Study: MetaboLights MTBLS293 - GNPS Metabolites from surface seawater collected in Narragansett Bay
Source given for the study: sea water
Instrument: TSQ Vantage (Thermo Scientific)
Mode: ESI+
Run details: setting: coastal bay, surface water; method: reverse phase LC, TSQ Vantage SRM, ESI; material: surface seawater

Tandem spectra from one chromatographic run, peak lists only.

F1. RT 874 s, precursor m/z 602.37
#peak_mz,INTENSITY
215.2154,23
220.9348,2
232.0877,2
302.9678,3
346.7461,4
347.3694,4
391.0165,7
415.2235,3
435.2508,7
479.2464,12
529.4270,4
565.4637,3
567.2824,100
574.2762,4
585.0750,65

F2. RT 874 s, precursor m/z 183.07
#peak_mz,INTENSITY
104.9628,2
137.0954,3
139.0652,2
141.1029,3
141.8831,100
155.0641,9
161.0445,2
161.8794,3
164.9861,20
166.0297,3
174.1765,11

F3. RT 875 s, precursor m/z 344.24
#peak_mz,INTENSITY
107.0308,4
171.0292,14
193.0742,5
197.0444,2
209.1361,6
211.0916,31
212.0750,12
215.2511,8
217.0189,6
227.2857,4
233.1448,34
237.1946,20
251.1272,18
255.1321,15
261.9955,3
273.1431,59
281.1330,6
286.9266,10
291.1457,79
301.1834,6
303.1005,15
309.0288,100
326.1655,36
326.9059,7

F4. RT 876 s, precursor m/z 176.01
#peak_mz,INTENSITY
77.8939,3
83.9437,3
94.0873,5
105.9927,4
115.1218,3
125.9706,3
130.0724,18
132.9382,6
134.0240,26
135.0460,40
140.0255,2
147.0948,16
152.1109,11
154.0861,5
155.0167,100
155.8544,16
157.1996,6
157.9270,9
160.0336,4
161.0123,7
172.8349,6

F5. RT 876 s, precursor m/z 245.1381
#peak_mz,INTENSITY
110.9037,44
111.9033,34
123.0163,8
126.0758,9
129.0342,21
130.0215,12
144.0724,3
169.0763,39
170.0818,78
174.1556,3
175.2142,3
178.0723,2
187.0195,61
188.0000,100
200.8920,9
203.9453,5
205.0178,14
210.8599,4
227.0186,12
228.1005,74
229.0644,11

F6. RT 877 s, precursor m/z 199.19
#peak_mz,INTENSITY
66.9920,3
80.9680,3
81.9422,5
83.9617,5
86.0102,2
92.9559,3
94.9883,4
96.1045,3
97.0606,6
98.0132,7
99.9461,5
107.0495,3
107.9909,3
110.0287,2
110.9317,7
112.0594,2
122.0624,7
139.1030,3
156.8786,3
157.9134,100
163.0520,3
181.0852,26

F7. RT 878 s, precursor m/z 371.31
#peak_mz,INTENSITY
110.9905,3
128.9757,55
146.8686,75
157.1493,4
240.9650,31
243.9823,3
258.9672,100
260.1162,2
263.2119,7
265.1458,9
284.9931,3
289.1560,9
297.9871,6
313.0888,3
325.2775,13
329.7277,16
335.1445,9
335.8405,4
336.3710,2
353.0746,25

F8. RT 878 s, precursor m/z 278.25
#peak_mz,INTENSITY
143.9295,3
189.0569,4
201.0825,34
215.0847,2
219.1831,100
233.1546,2
236.0995,5
236.8513,11
260.1653,14
261.1146,3
269.0779,2

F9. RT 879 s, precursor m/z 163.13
#peak_mz,INTENSITY
72.9494,6
89.0220,25
104.8677,3
106.8923,100
117.1223,3
120.9721,16
123.0316,2
134.9850,5
135.9544,3
138.1108,6
138.9501,3
139.9857,10
145.0204,35
151.0159,10
151.8143,6
163.1297,33

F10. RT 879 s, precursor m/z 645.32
#peak_mz,INTENSITY
287.0573,11
309.3333,3
413.1505,28
437.4467,14
562.7827,44
577.2832,6
609.0157,38
626.9584,100
635.6349,49

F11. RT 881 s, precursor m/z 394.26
#peak_mz,INTENSITY
197.0363,2
263.2851,3
281.1284,8
298.2847,5
299.1975,13
316.2646,3
334.2029,4
340.3922,6
358.2243,15
376.2325,100

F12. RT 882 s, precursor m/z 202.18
#peak_mz,INTENSITY
77.9218,8
90.0962,7
95.1147,6
99.9985,10
100.9101,9
114.8601,6
129.9224,37
145.9672,15
156.1399,19
156.8785,21
159.1503,10
160.9838,86
168.8803,4
170.1012,7
174.9734,11
178.9674,5
180.9572,19
184.0941,54
185.1207,100
189.9015,16
192.9983,5

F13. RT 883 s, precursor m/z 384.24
#peak_mz,INTENSITY
133.0812,11
137.0915,19
148.9265,10
154.9883,41
159.1690,7
173.0526,37
177.1373,100
195.0342,6
199.2201,12
211.1399,4
235.2693,15
239.0301,3
261.1487,33
289.6989,9
295.2829,7
312.7017,21
313.3020,41
320.9256,72
324.1996,33
330.8919,16
331.4006,17
340.2010,4
342.2026,5
343.3269,10
348.0470,9
348.9980,42
355.6790,9
367.1211,27

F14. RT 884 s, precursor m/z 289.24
#peak_mz,INTENSITY
114.1197,3
135.8333,2
143.0640,8
145.0492,72
150.8044,10
162.9178,5
183.1213,8
201.1276,14
209.1194,3
211.1715,9
215.1281,26
216.8862,15
220.8999,13
229.2200,11
230.2437,7
233.1197,10
243.1214,18
247.1749,15
247.9371,76
252.2572,21
257.1964,3
258.1444,11
271.1568,100
271.7989,4

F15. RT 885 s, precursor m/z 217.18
#peak_mz,INTENSITY
90.9100,5
115.9563,6
118.8911,3
127.0165,32
128.8472,16
131.1170,6
143.0406,4
144.9971,9
146.9901,13
149.1125,4
155.1109,5
157.0594,22
170.9513,13
172.1277,5
173.0416,2
175.2075,4
176.0055,100
189.0470,71
199.0188,86
200.0246,27
205.0162,10
208.0328,6

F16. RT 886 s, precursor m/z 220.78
#peak_mz,INTENSITY
78.9815,4
90.9439,3
98.8811,2
109.0360,3
118.9927,2
122.9140,3
134.0631,5
137.8312,2
161.0866,3
164.0811,8
175.2069,20
175.9487,2
178.1764,9
178.9551,12
188.9946,2
191.8690,4
193.1004,6
202.0369,3
203.0439,68
204.0184,100
205.1536,10
206.1287,3
208.9277,13

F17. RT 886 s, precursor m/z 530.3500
#peak_mz,INTENSITY
222.0833,3
246.9431,7
259.2074,5
379.7407,19
384.2894,14
394.8779,8
412.8290,18
423.4836,35
425.2855,13
455.0077,37
484.7178,8
494.1462,27
494.8897,55
503.9785,13
511.9250,10
512.9753,100

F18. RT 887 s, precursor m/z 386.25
#peak_mz,INTENSITY
119.0051,7
129.0486,8
143.0783,6
160.9100,12
169.0246,9
169.9063,5
172.9798,9
185.0332,14
187.9978,10
196.1500,6
217.0948,13
237.1297,6
251.1998,10
261.0867,10
269.3106,16
279.2580,16
286.2351,6
297.0011,100
306.0876,7
308.1973,6
314.3222,9
315.0717,55
323.0754,12
333.0212,50
351.1965,26
367.8575,21
369.1971,13
370.0933,8

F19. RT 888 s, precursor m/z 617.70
#peak_mz,INTENSITY
357.9809,18
422.3114,63
451.3333,3
466.2561,34
510.9510,13
520.0834,2
545.2360,17
553.2554,23
578.8994,37
581.1160,9
599.2712,100

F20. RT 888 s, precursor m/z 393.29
#peak_mz,INTENSITY
149.0197,59
149.9838,100
151.1572,30
162.9586,8
167.1802,12
183.1666,9
191.1235,6
216.9711,21
221.0336,22
260.0529,14
262.0415,11
262.7500,3
266.1274,8
276.9531,9
280.8981,84
295.2120,8
322.3401,14
325.3631,4
331.9065,11
332.7922,11
333.3845,5
343.2032,6
356.9600,4
363.0340,6
365.0832,11
375.3260,92
384.7462,8

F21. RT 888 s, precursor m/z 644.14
#peak_mz,INTENSITY
217.1667,3
221.1967,9
282.8028,21
326.1401,15
328.3394,10
471.2872,6
481.1603,14
505.8898,52
513.3129,19
518.8853,5
526.4014,24
530.3733,7
556.6984,21
563.2531,68
571.4479,6
581.0360,17
589.4436,44
600.2126,26
600.8386,10
609.1667,2
612.7001,18
626.2714,100
627.3488,28
634.6780,20

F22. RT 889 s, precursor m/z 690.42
#peak_mz,INTENSITY
215.0603,79
259.2084,8
331.3706,5
347.3097,47
373.2795,5
389.1305,2
390.4268,11
390.9885,7
435.0056,31
461.2939,7
479.2072,40
510.8235,18
521.4501,8
565.5432,4
572.7816,17
594.4684,17
611.2784,7
627.4119,37
631.6608,8
654.0260,3
655.1073,100
655.7325,10
666.6415,34
672.0132,10
673.1885,35

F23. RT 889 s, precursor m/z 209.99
#peak_mz,INTENSITY
69.8902,2
83.0309,3
83.8825,3
84.9296,3
119.1162,2
126.9958,100
137.1353,2
150.1047,13
154.0632,21
163.9989,3
164.9617,2
167.1034,15
167.9947,11
168.8646,80
173.8701,10
181.0388,3
182.0827,18
183.1433,13
187.1145,10
189.1547,8
190.9210,14
192.0575,22
193.0289,16
194.1642,45
195.1559,10
197.8259,9

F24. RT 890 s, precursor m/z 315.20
#peak_mz,INTENSITY
116.9180,4
139.0829,3
169.0223,4
174.9839,5
180.7775,4
185.0512,31
187.1095,15
190.9916,3
199.0910,7
200.9389,19
203.0247,2
213.1763,7
217.8135,3
221.1095,6
234.9896,3
241.0144,48
246.9609,4
251.1002,5
252.2932,7
255.2429,3
258.8955,8
268.8966,22
273.8406,5
279.1657,12
283.1701,7
287.1990,5
297.0659,100

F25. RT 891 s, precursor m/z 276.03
#peak_mz,INTENSITY
104.9542,4
107.0276,3
118.0005,2
121.9543,3
128.0652,5
143.1516,4
143.8398,3
161.1401,6
164.1200,2
173.2025,2
174.9993,4
198.7918,3
202.1988,4
203.2449,7
216.9526,4
220.8612,3
229.2059,5
231.1365,15
233.2538,4
234.9176,100
243.2569,3
245.1884,2
257.2975,8
258.0235,11
259.1327,11
267.0030,5

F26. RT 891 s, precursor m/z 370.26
#peak_mz,INTENSITY
121.0299,4
188.2017,11
199.2353,7
205.1124,21
225.0339,22
229.7840,5
253.1531,16
256.8914,6
257.9998,13
265.1947,4
275.1110,5
281.1625,18
289.1714,7
299.1823,94
306.0421,5
307.2965,12
310.1385,23
311.2184,27
314.3288,4
317.1535,100
328.1054,23
328.7617,7
334.9412,12
342.2212,7
343.3683,10
350.9221,9
351.9896,21
352.9477,28

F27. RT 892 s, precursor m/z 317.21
#peak_mz,INTENSITY
119.0096,6
135.1253,4
139.1253,3
149.1433,5
157.1765,3
172.9740,4
177.2203,3
180.9094,6
183.1971,4
184.8008,6
187.1835,10
189.1665,3
198.9013,4
200.9746,8
202.7686,4
211.1422,4
215.2022,3
221.2493,4
242.2318,3
242.9987,6
247.1400,4
263.3238,3
271.0187,6
275.9001,7
281.0651,39
294.9219,6
299.1889,100
308.2270,4

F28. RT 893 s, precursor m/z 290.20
#peak_mz,INTENSITY
122.0255,7
125.0292,5
148.9085,12
151.1178,12
152.1225,4
161.9022,13
170.9641,4
184.0179,23
188.1092,5
204.2165,48
216.9883,19
223.0089,19
227.0331,34
228.2154,8
229.2870,7
231.2220,7
245.0623,100
247.2789,5
247.9114,12
249.1599,35
253.8704,9
262.9993,22
267.0081,20
272.1504,85
272.9668,51
290.1996,20

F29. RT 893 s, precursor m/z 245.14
#peak_mz,INTENSITY
82.9122,4
105.0187,3
110.8804,46
125.1028,6
128.8508,15
151.0736,3
169.0570,69
187.0676,100
201.1957,3
203.1009,3
227.0249,57

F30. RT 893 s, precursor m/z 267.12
#peak_mz,INTENSITY
97.0720,5
100.0140,9
107.0254,4
129.1268,4
135.0362,3
149.0937,17
155.0573,7
157.1577,7
163.1590,9
178.8767,6
184.9201,14
191.1508,7
198.1729,5
205.1332,3
207.0345,7
211.0285,15
211.8855,3
213.1262,5
217.1093,16
225.1669,6
225.9200,12
239.2917,3
249.2000,100

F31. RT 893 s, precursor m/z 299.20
#peak_mz,INTENSITY
106.9963,6
129.1330,8
144.9230,5
165.0033,7
167.0512,10
169.0862,5
171.0486,26
173.1073,8
185.2092,17
195.1269,11
197.0485,12
198.9594,24
205.0996,7
207.0618,9
211.0428,13
217.0862,6
219.0140,5
221.1443,6
231.2595,12
235.2274,5
237.1290,10
238.9798,15
253.0965,31
259.8752,5
263.2906,65
270.9844,14
281.2486,100
281.9764,5

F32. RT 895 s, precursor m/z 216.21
#peak_mz,INTENSITY
106.0732,8
148.0276,2
156.0832,7
163.2144,6
165.8869,3
170.2056,6
170.9712,26
174.1044,22
174.8757,100
184.1169,3
188.1323,8
197.9496,96
199.1896,43
204.2436,6
205.1120,3

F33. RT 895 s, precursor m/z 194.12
#peak_mz,INTENSITY
99.8947,5
134.8924,25
151.9249,6
152.9178,100
159.1029,2
166.1093,6
176.0181,6
177.0101,2

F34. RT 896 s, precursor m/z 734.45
#peak_mz,INTENSITY
215.1467,8
259.1990,13
303.1656,16
303.7108,14
347.3457,13
375.2860,2
389.2111,4
435.3159,7
481.2827,17
484.1667,7
523.2892,8
547.1096,6
567.0266,3
609.4591,21
656.0550,13
699.3167,100
716.8182,31
717.4620,25

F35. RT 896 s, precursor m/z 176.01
#peak_mz,INTENSITY
91.1273,4
100.9942,7
118.0331,15
129.9497,19
131.0441,15
134.0007,7
134.8318,34
139.8764,2
148.0045,15
152.0158,17
154.8767,100
158.0009,18

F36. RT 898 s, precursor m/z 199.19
#peak_mz,INTENSITY
72.9959,2
73.9277,4
81.0613,5
82.8975,7
83.9472,4
92.9766,4
93.9706,4
94.9865,3
95.9804,2
96.9404,5
97.9939,7
99.9614,4
101.0303,3
107.0747,2
107.9222,6
111.0807,5
112.0526,2
115.0785,2
116.9121,3
122.0743,5
125.0548,5
139.0122,2
157.0962,4
157.8849,100
163.1633,4
163.9207,3
177.9164,4
181.0632,27

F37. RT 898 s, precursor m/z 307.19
#peak_mz,INTENSITY
108.9495,27
118.9050,2
127.1434,4
137.0393,3
144.9703,3
178.9879,4
189.0057,4
194.9531,5
209.1865,3
220.2528,3
261.2816,8
271.1819,10
286.0068,3
289.1296,100
290.0388,13
297.8284,2

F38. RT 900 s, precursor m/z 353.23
#peak_mz,INTENSITY
108.9935,5
109.8525,11
144.8298,10
146.8748,3
151.1977,6
178.0043,5
188.7956,3
196.0290,12
196.9448,4
199.0622,7
203.1340,7
242.0815,5
243.2262,17
247.1657,9
266.2865,2
272.9574,5
276.9865,5
288.9006,4
290.2921,8
299.3049,80
307.3592,4
308.2641,54
311.2518,4
312.2794,3
316.0548,13
317.2480,63
323.1117,8
335.0551,100

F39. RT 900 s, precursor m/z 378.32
#peak_mz,INTENSITY
144.9899,14
150.0382,5
168.9892,9
215.9298,5
288.8865,18
314.9733,11
320.9625,2
324.9448,11
332.2513,4
336.9271,13
342.2754,2
360.3628,37
361.1937,100
363.0048,4
369.7589,5

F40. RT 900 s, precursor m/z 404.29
#peak_mz,INTENSITY
156.1759,31
251.1369,24
284.7500,5
322.8333,8
341.2819,24
345.2531,69
359.0574,91
360.3394,26
360.9074,42
367.3654,30
369.0354,71
386.0907,100
387.0833,5

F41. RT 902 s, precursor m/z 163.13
#peak_mz,INTENSITY
90.9922,5
100.9321,5
106.9666,100
118.9699,3
120.8891,8
121.9801,11
140.0124,4
141.9680,6
145.0210,18

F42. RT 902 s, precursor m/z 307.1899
#peak_mz,INTENSITY
108.9697,24
110.0074,12
118.9567,3
127.0583,3
128.9885,3
137.0589,4
138.0028,6
150.8953,3
154.9843,4
179.1506,3
180.0937,4
190.0509,2
195.0905,4
195.9918,3
205.0924,2
214.1493,3
228.9841,4
233.0160,4
234.2273,8
236.0907,3
247.1769,7
261.9133,10
262.7582,4
266.8925,5
272.0487,14
289.1290,16
290.0663,100
290.9381,3

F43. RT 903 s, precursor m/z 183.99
#peak_mz,INTENSITY
102.0310,52
113.0427,2
124.0842,12
125.0287,4
141.9947,16
142.9938,100
149.1631,4
156.0923,12
162.9282,76
165.0901,3
166.0398,44
166.9301,3
172.0044,28

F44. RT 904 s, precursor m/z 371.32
#peak_mz,INTENSITY
110.9055,19
129.0096,59
146.9581,47
154.8114,4
193.1283,2
203.0286,3
213.0585,6
223.1302,8
225.2784,3
228.0780,2
237.1667,5
240.8074,30
247.3084,18
252.8874,7
259.1067,100
261.1187,2
317.0180,6
325.2652,5
328.8026,5
329.8905,4
331.1642,6
335.0518,8
336.3352,12
343.7836,3
353.1094,33

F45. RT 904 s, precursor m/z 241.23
#peak_mz,INTENSITY
108.8736,14
112.1081,7
112.9825,12
120.9219,7
123.0778,9
128.9244,14
135.0868,7
143.0679,24
149.0740,8
153.1950,10
156.9838,12
159.1746,15
167.0667,10
181.1146,14
185.0787,6
191.2035,14
191.9486,5
196.0615,7
198.1355,9
198.9335,9
199.8882,26
205.0089,17
209.1420,7
212.8738,12
214.0652,4
221.0796,12
223.0934,100
224.1034,35

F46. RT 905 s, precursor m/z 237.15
#peak_mz,INTENSITY
109.1015,4
117.1587,3
119.0612,4
121.0742,5
131.1661,9
133.1217,7
135.1412,10
137.0573,2
149.0514,7
153.1338,2
159.0492,100
160.9872,7
163.0519,13
173.1219,3
175.1493,2
177.0704,35
179.0061,4
181.0382,38
183.0258,3
189.1860,5
191.0971,10
195.0981,4
195.8235,4
201.1379,12
207.1761,3
208.9728,3
219.2370,45
220.1266,2

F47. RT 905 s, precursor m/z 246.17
#peak_mz,INTENSITY
170.0331,3
187.0151,32
188.0484,100
201.1322,2
228.0021,6
229.0469,25

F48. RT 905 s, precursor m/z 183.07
#peak_mz,INTENSITY
137.1508,2
141.8825,100
151.0336,3
155.0481,11
165.0182,16
174.1455,7

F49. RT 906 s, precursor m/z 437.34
#peak_mz,INTENSITY
266.9928,16
309.1192,2
341.0104,6
391.0304,24
392.0303,100
401.3384,4
404.2849,2
408.8311,3
418.9750,13
420.2427,8
428.1965,3
430.8174,3

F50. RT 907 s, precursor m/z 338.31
#peak_mz,INTENSITY
138.0430,13
170.0217,6
214.0883,5
236.1421,6
238.2582,40
254.1428,2
268.2128,100
270.2489,66
293.2608,2
320.2429,3

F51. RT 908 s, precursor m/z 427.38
#peak_mz,INTENSITY
129.0005,36
146.8362,3
269.0551,100
279.0854,3
286.3559,3
287.0851,63
301.2134,9
320.7695,3
342.3305,2
381.8232,6
386.1273,10
399.1666,6
408.7635,9
409.4557,8
